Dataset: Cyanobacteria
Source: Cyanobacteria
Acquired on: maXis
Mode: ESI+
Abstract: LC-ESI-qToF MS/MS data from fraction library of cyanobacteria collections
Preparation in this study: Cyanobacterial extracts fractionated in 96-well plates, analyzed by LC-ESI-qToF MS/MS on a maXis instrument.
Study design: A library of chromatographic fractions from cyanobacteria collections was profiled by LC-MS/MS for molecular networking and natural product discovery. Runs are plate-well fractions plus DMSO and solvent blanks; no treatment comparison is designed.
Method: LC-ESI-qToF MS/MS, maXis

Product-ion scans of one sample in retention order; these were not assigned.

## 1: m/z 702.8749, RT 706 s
**Strong** 158.9636 226.9516 430.9129
**Weak** 119.0915 119.9464 147.8558 263.1323 294.9427 313.1903 337.2003 362.9261 431.9138 432.9333 434.2801 474.8899 495.2632 498.8979 542.4653 563.3661 566.8852 693.4423 699.7132

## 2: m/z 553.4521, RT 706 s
**Strong** 197.1296 254.2829 265.9610 283.3250 288.2837 464.5351 465.5591 498.8958 508.5502 509.5485 510.5567 513.4159 520.5784 550.4943 550.6237 551.2369 551.3433 551.3920 551.4595 551.6172
**Weak** 549.3697 550.4051

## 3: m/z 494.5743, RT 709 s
**Strong** 226.9509 270.3167 362.9221
**Weak** 67.9437 158.9624 159.0753 213.9175 242.2823 243.1146 249.2214 254.2897 272.3169 294.9373 349.8875 406.2619 430.9066 444.1888 460.7962 489.8009 491.4488 492.5474 492.9981

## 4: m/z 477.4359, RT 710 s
**Strong** 172.9929 189.1653 226.9505 270.9776 275.1386 275.2178 340.1557 341.7762 342.2214 351.1432 458.1581 474.0230 474.2440 474.3394 474.7685 474.8267 475.3255

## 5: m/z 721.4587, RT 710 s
**Strong** 226.9516 419.3851 685.4357 687.4612 718.8121 719.4879 719.8176
**Weak** 132.9864 158.9681 176.0341 242.9281 420.3929 430.9113 466.5305 467.5394 649.4907 650.4942 651.4891 686.4744 688.4631 717.8054 718.6722

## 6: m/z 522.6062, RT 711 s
**Strong** 409.2515 454.0652 478.4272 520.5891 520.8096
**Weak** 184.8834 200.9955 203.9090 213.1121 218.9204 237.1601 270.3146 271.3239 294.9506 301.9705 315.3279 388.8549 439.9170 451.9771 488.8306 490.3206 508.5665

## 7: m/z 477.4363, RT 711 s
**Strong** 226.9601 256.2664 376.1810 396.9266 474.3100 474.8316 475.1888 475.3289
**Weak** 339.1176 389.3198 436.2061

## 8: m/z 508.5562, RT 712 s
**Strong** 183.2134 226.9498 256.2636 256.3015 282.3066 284.2889 304.1911 310.3406 371.1602 422.2307 437.2416 438.4949 439.1557 503.3206 506.4371 506.5657
**Weak** 144.9928 240.2653 289.9787 325.3391 328.2277 464.5177

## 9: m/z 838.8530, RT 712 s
**Strong** 226.9511 566.8850
**Weak** 78.9512 158.9618 239.1008 294.9362 294.9711 362.9232 363.9298 381.3045 430.9149 434.9103 498.8985 562.5255 567.8950 585.4467 634.8743 634.9232 702.8619 703.8641 724.0447 803.4226

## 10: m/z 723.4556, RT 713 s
**Strong** 419.3840 649.4954 685.4371 686.4443 687.4651 721.4469
**Weak** 158.9661 218.9291 226.9512 239.2053 253.0970 401.8258 420.3891 447.9147 613.5179 650.5002 651.4897 651.5550 652.4819 688.4680 719.8132 720.8246

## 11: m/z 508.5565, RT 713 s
**Strong** 60.9538 158.9723 226.9529 254.2888 256.2638 284.2899 299.3239 371.1643 464.5189 479.5276 505.4432 505.8191 506.2623 506.3011 506.3956
**Weak** 270.3196 304.8890 308.8594 327.3341 372.6846 441.2409 492.2214

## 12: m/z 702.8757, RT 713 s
**Strong** 158.9635 226.9524 362.9280 430.9140 498.8961 566.8890 698.9831
**Weak** 223.1033 228.9598 231.0282 249.1521 265.9640 294.9393 299.1966 431.9166 483.3000 484.2585 567.8900 699.4811 699.5426 699.9796 700.7446

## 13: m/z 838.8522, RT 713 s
**Strong** 226.9515 362.9258 566.8903 634.8623 702.8627
**Weak** 153.1013 158.9656 294.9377 387.2532 430.9111 466.5268 498.8958 530.8298 546.9186 566.0090 566.9647 586.4514 587.4749 834.5313 835.7636 836.4812 836.8035

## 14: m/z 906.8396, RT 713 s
**Strong** 226.9517 362.9242
**Weak** 158.9622 430.9199 454.5146 455.3098 498.9017 520.2918 523.9431 566.8849 592.2537 624.2839 634.8771 702.8680 770.8510 771.8644 844.6390 873.1559 902.5801 903.5246 903.5827 904.5667

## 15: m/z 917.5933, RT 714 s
**Strong** 226.9495 537.2259 552.2811 565.2432 579.2574 580.2637 639.2787 640.2819 645.2641
**Weak** 294.9417 430.9112 466.5292 480.2526 503.2404 566.2475 582.2700 607.2512 613.2382 641.2777 642.2948 702.8711 790.0012

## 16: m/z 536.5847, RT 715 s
**Strong** 133.0965 141.0708 158.9587 195.1286 200.9532 203.1794 226.9512 254.2856 263.1256 265.9706 266.2855 284.2939 337.7961 338.9125 377.9702 444.3883 467.2236 468.1790 493.5514 499.7110 534.3992 534.6330

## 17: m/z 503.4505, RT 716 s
**Strong** 158.9617 184.8963 226.9520 228.9595 229.9468 252.8756 256.2728 298.9764 306.3119 313.1690 371.1777 439.1522 447.1377 463.1805 468.4890 476.0090 500.4141 500.5212 501.3381 501.4162 501.4570 501.9332

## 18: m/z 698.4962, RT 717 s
**Strong** 226.9510 430.9173
**Weak** 158.9624 287.2304 290.9115 293.1422 353.0848 362.9303 404.9035 415.3326 422.3495 431.9260 477.1648 482.2947 536.6089 540.2058 566.8918 601.0725 620.4185 624.7829 634.8672 696.6268

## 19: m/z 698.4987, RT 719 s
**Strong** 226.9522 430.9112 498.8965 566.8835
**Weak** 123.0390 144.9305 146.9812 158.9617 174.9430 218.9146 251.0531 311.3056 362.9241 459.3557 536.3001 558.8692 598.4896 622.6608 629.4401 634.8784 696.4271 696.6666

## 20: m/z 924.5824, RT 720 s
**Strong** 537.2244 645.2652 922.0081 923.0126
**Weak** 158.9623 216.9228 226.9528 227.9475 430.9037 538.2238 580.2673 613.2435 646.2782 647.2733 692.8499 789.9826 901.1428 920.5817 921.7789 922.1957 922.6907 924.5696

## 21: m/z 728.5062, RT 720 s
**Strong** 685.4333 686.4348 687.4410
**Weak** 166.9225 226.9522 250.8891 273.2009 297.3134 328.1952 422.8770 431.1488 471.4785 502.8921 520.6415 537.9001 622.5413 669.5981 680.0245 688.4308 724.9498 725.5968 726.7329

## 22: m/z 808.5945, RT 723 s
**Strong** 46.0005 146.0754 146.1168 147.1194 158.9598 163.1468 176.9955 178.0242 205.0415 226.9517 261.2702 265.9691 362.9239 420.2989 440.8817 472.9272 498.9013 631.5676 632.5706 653.5422 654.5544 655.5525

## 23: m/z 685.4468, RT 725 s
**Strong** 158.9611 218.1261 226.9525 332.2452 349.0951 362.2899 377.2779 401.9416 420.8130 430.9114 481.1938 481.8576 520.5871 536.5671 551.0637 552.9526 556.8620 566.8759 629.6167 650.3769 683.4356 683.6354

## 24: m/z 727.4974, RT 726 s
**Strong** 685.4336 686.4346
**Weak** 158.9649 252.8856 687.4370 688.4377 705.4376 723.6163 724.5480 725.6471 725.6954

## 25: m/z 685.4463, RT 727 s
**Strong** 136.1118 146.1213 158.9644 171.1189 226.9501 275.1122 300.3650 304.2366 311.2917 378.8957 397.1253 412.9557 430.9182 508.5760 593.8257 650.9106 667.7876 680.6481 681.4531 682.7159 683.4301 683.6271

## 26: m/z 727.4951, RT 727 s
**Strong** 685.4351 686.4368
**Weak** 135.0043 158.9662 161.0214 200.9534 226.9476 285.0931 287.1531 303.1199 320.8529 322.9749 484.3818 534.2931 658.3644 685.2974 685.8254 686.5079 687.4481 688.4526 699.2767 725.7054

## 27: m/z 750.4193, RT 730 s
**Strong** 709.3793 710.3823 711.3786
**Weak** 106.9546 111.1165 214.1562 226.9510 384.1855 405.8409 430.9167 447.1630 496.2385 685.4225 694.3441 695.3585 712.3815 713.3822 744.7901 746.8489 747.8467 748.5538 748.8516

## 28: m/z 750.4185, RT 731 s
**Strong** 709.3805 710.3812 711.3785
**Weak** 226.9497 362.9269 693.3580 712.3802 713.3835 746.8489 747.8592 748.8482

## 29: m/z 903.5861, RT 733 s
**Strong** 226.9508 362.9276 634.8711
**Weak** 158.9628 200.9672 283.2611 294.9350 363.9317 430.9121 465.2168 498.8984 563.2649 565.2281 566.8948 581.2696 607.2469 624.2838 702.8620 770.8383 832.5744 838.8564 901.5912

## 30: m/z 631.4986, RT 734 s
**Strong** 158.9650 226.9524 362.9237 430.9150
**Weak** 90.9791 136.1812 185.1280 191.0005 288.9021 294.9329 315.0947 323.0567 347.2518 357.1570 359.0097 462.8507 494.1262 498.8945 536.5833 626.8286 628.9677 629.4802

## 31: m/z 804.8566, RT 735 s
**Strong** 146.1176 158.9627 184.0730 226.9510 362.9289 430.9153 498.9068 631.5646 632.5667 653.5466 801.6503
**Weak** 228.1127 230.9315 242.9284 378.9146 455.2515 500.9171 545.4258 634.8790 709.3736 751.4979 800.6182

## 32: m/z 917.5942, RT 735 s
**Strong** 466.5344 552.2706 565.2413 579.2583 580.2635 606.2503 607.2538 608.2588 639.2802 640.2828 885.5482 886.5549
**Weak** 226.9512 467.5310 480.2529 503.2393 504.2488 521.2543 547.2298 566.2480 799.5547 887.5504

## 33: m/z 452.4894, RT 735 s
**Strong** 452.4834
**Weak** 116.1091 150.9300 178.9983 184.8871 191.1793 200.1992 212.2327 219.1294 227.9475 228.2301 246.9271 256.2728 285.3112 286.8291 381.2967 385.1827 389.1705 410.0367 414.2057

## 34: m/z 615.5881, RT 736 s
**Strong** 66.0009 122.0916 158.9623 255.2353 271.1556 284.2769 315.0567 333.0651 334.0631 418.0987 430.9066 493.1756 521.2194 522.2221 577.2856 578.2833 582.3832 611.9000 612.4218 612.9315 613.3530 613.5695

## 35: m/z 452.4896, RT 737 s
**Strong** 102.0886 228.2318 385.1808
**Weak** 148.9321 170.1881 200.2036 227.1792 229.2353 256.2646 257.2551 260.0361 270.2849 354.3723 371.1614 380.3727 403.3674 443.3338 450.2299

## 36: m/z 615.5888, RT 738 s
**Strong** 122.0939 242.9162 251.1636 282.3378 315.0544 324.3136 333.0688 359.2212 430.9235 486.4247 494.9630 506.4509 510.4893 536.5768 549.3977 571.4766 576.4250 601.4533 611.9473 612.9617 613.4643 613.5805

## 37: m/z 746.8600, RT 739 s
**Strong** 709.3800 710.3824
**Weak** 693.3483 711.3787

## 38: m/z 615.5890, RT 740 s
**Strong** 146.1164 189.1570 219.0943 226.9527 239.1286 271.0772 274.1525 303.2515 317.0584 333.0741 372.1703 452.9340 497.9069 521.2357 530.0970 530.3903 577.2866 582.3981 582.8976 611.9199 612.9321 613.3353

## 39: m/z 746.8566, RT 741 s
**Strong** 709.3807 710.3843
**Weak** 693.3469 711.3812

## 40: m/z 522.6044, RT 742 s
**Strong** 522.5983
**Weak** 110.1205 168.9912 195.0985 218.9151 226.9471 247.8949 254.2959 260.1361 270.3177 283.3122 320.8619 415.1794 455.1186 464.5275 480.3094 482.3657 487.8267 515.0234 519.8169 520.4841 520.5770

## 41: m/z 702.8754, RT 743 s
**Strong** 158.9633 226.9523 362.9268 430.9160 566.8865
**Weak** 159.9604 163.9259 176.9812 265.9583 288.9401 294.9369 306.0864 401.2209 431.9216 466.9453 498.8960 634.8736 635.5141 673.8187 699.5060 700.6175 702.8654

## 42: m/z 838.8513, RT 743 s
**Strong** 158.9622 226.9524 566.8882 702.8655
**Weak** 198.9783 215.1335 243.9443 257.0737 269.2102 294.9364 362.9246 363.9350 430.9164 431.9121 431.9411 498.8983 568.8871 585.4485 596.8077 634.8948 770.8528 838.8461

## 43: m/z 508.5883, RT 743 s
**Strong** 508.5816
**Weak** 172.0758 174.1835 200.1027 208.0506 226.9494 252.9807 256.3022 268.3000 269.2690 270.3114 279.1508 284.2978 294.9360 299.3042 314.2660 355.1677 371.1656 430.4081 439.1490 460.7481 492.5540

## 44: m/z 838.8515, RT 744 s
**Strong** 226.9509 430.9110 566.8889 702.8614
**Weak** 158.9656 158.9877 159.9678 265.9613 287.1634 291.1902 345.3284 362.9253 363.9366 498.9000 547.1804 561.1302 567.9013 585.4486 634.8730 635.8497 762.3094 770.8419

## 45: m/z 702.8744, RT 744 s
**Strong** 158.9648 226.9523 362.9254 430.9150 498.9043
**Weak** 144.9379 150.1320 186.0365 263.1713 265.9873 294.9378 345.1674 361.1514 363.9304 431.9257 432.9179 521.5919 566.8884 669.9753 670.9853 699.4088 699.9878

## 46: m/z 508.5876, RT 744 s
**Strong** 53.0544 158.9626 226.9468 231.9522 236.2390 256.2669 256.2974 294.9375 362.9386 370.0509 370.9089 371.1583 431.3330 466.1712 476.4528 478.2310 490.5330 501.8405 505.3434 505.4831 505.8113 506.5442

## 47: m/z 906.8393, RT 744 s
**Strong** 158.9640 226.9505
**Weak** 214.1391 227.9599 265.9549 294.9410 317.8636 362.9256 430.9140 488.8157 498.8952 508.8771 526.3885 566.8901 632.2070 634.8713 635.8881 702.8533 703.8625 770.8575 772.8900 904.5456
